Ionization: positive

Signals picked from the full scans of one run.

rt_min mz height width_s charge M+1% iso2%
5.34 823.328 8.9e1 4 1 48 30
5.34 237.110 7.8e1 4 - - -
5.34 481.188 6.1e1 5 - - -
5.34 700.259 5.5e1 3 - - -
5.38 642.247 5.1e1 5 - - -
5.39 440.074 4.3e1 6 - - -
5.40 154.988 3.9e1 4 - - -
5.40 441.061 3.9e1 3 - - -
5.41 207.063 1.2e2 7 - - -
5.41 624.218 5.8e1 5 - - -
5.42 592.175 1.3e2 6 - - -
5.42 593.172 8.8e1 5 1 29 -
5.42 559.173 8.3e1 6 - - -
5.42 615.156 4.6e1 5 - - -
5.42 369.122 3.9e1 12 - - -
5.43 559.180 7.5e1 5 - - -
5.43 692.098 4.4e1 6 - - -
5.44 610.199 6.8e1 4 - - -
5.44 541.180 5.3e1 5 - - -
5.45 631.130 4.2e1 5 - - -
5.45 186.955 7.2e1 19 - - -
5.51 154.988 4.1e1 6 - - -
5.51 186.957 7.3e1 4 - - -
5.52 871.318 5.6e1 8 1 58 -
5.53 113.962 1.3e2 258 - - -
5.53 141.957 7.4e1 48 - - -
5.61 186.955 7.9e1 20 - - -
5.66 442.085 3.9e1 4 - - -
5.68 576.170 6.0e1 8 1 32 -
5.70 442.079 4.1e1 4 - - -
5.71 665.270 1.2e2 7 - - -
5.72 649.271 6.0e1 5 - - -
5.72 647.116 4.8e1 16 1 36 -
5.72 666.286 4.1e1 4 - - -
5.73 841.305 4.7e1 9 - - -
5.74 351.099 6.1e1 6 - - -
5.74 309.218 5.8e1 3 - - -
5.75 747.320 6.6e1 7 - - -
5.78 158.000 1.0e2 79 - - -
5.78 603.267 4.3e1 4 - - -
5.79 666.269 4.2e1 5 - - -
5.81 154.988 3.8e1 9 - - -
5.83 616.304 6.4e1 7 - - -
5.83 110.016 3.9e1 53 - - -
5.83 111.982 4.2e1 22 - - -
5.85 335.056 5.1e1 11 - - -
5.86 575.172 4.9e1 4 - - -
5.89 891.268 4.2e1 3 - - -
5.89 422.119 1.3e2 9 1 24 18
5.89 252.107 1.1e2 6 - - -
5.89 478.116 7.2e1 8 - - -
5.89 516.060 5.3e1 9 - - -
5.89 892.305 4.7e1 6 - - -
5.89 899.232 4.7e1 4 - - -
5.89 766.133 4.5e1 7 - - -
5.90 252.104 1.3e2 7 - - -
5.90 414.154 1.3e2 9 - - -
5.90 524.127 5.6e1 8 1 48 -
5.90 454.072 5.1e1 8 - - -
5.91 238.106 1.4e2 8 - - -
5.91 536.031 6.6e1 7 - - -
5.91 454.082 4.7e1 7 - - -
5.91 955.230 4.6e1 7 - - -
5.92 202.123 1.4e2 10 - - -
5.93 531.033 4.4e1 5 - - -
5.94 533.041 6.4e1 6 - - -
5.94 575.162 5.6e1 2 - - -
5.94 474.155 5.3e1 5 - - -
5.95 503.308 3.9e1 9 1 23 -
5.96 420.137 4.5e1 5 - - -
5.96 436.103 4.2e1 4 - - -
5.97 502.079 4.4e1 4 - - -
5.97 380.153 3.8e1 8 - - -
5.97 531.029 3.8e1 3 - - -
6.00 355.116 5.1e1 5 - - -
6.00 355.110 6.4e1 4 - - -
6.01 573.261 4.9e1 10 - - -
6.02 635.258 1.3e2 6 - - -
6.02 325.102 8.5e1 10 - - -
6.02 337.102 3.9e1 6 - - -
6.06 369.112 4.7e1 5 - - -
6.09 102.015 4.9e1 6 - - -
6.10 141.958 7.8e1 22 - - -
6.16 154.987 4.6e1 9 - - -
6.16 576.171 4.5e1 5 - - -
6.18 143.038 3.8e1 8 - - -
6.22 111.983 3.9e1 11 - - -
6.25 154.988 4.5e1 5 - - -
6.26 575.167 1.2e2 16 - - -
6.27 576.182 4.4e1 8 - - -
6.29 186.955 8.3e1 25 - - -
6.33 158.000 9.3e1 4 - - -
6.33 597.113 5.3e1 7 - - -
6.34 191.141 7.8e1 9 - - -
6.34 596.108 7.3e1 11 - - -
6.34 597.127 5.1e1 5 - - -
6.34 154.986 4.0e1 6 - - -
6.36 567.161 4.2e1 6 - - -
6.37 677.278 3.8e1 7 - - -
6.47 102.012 4.8e1 46 - - -
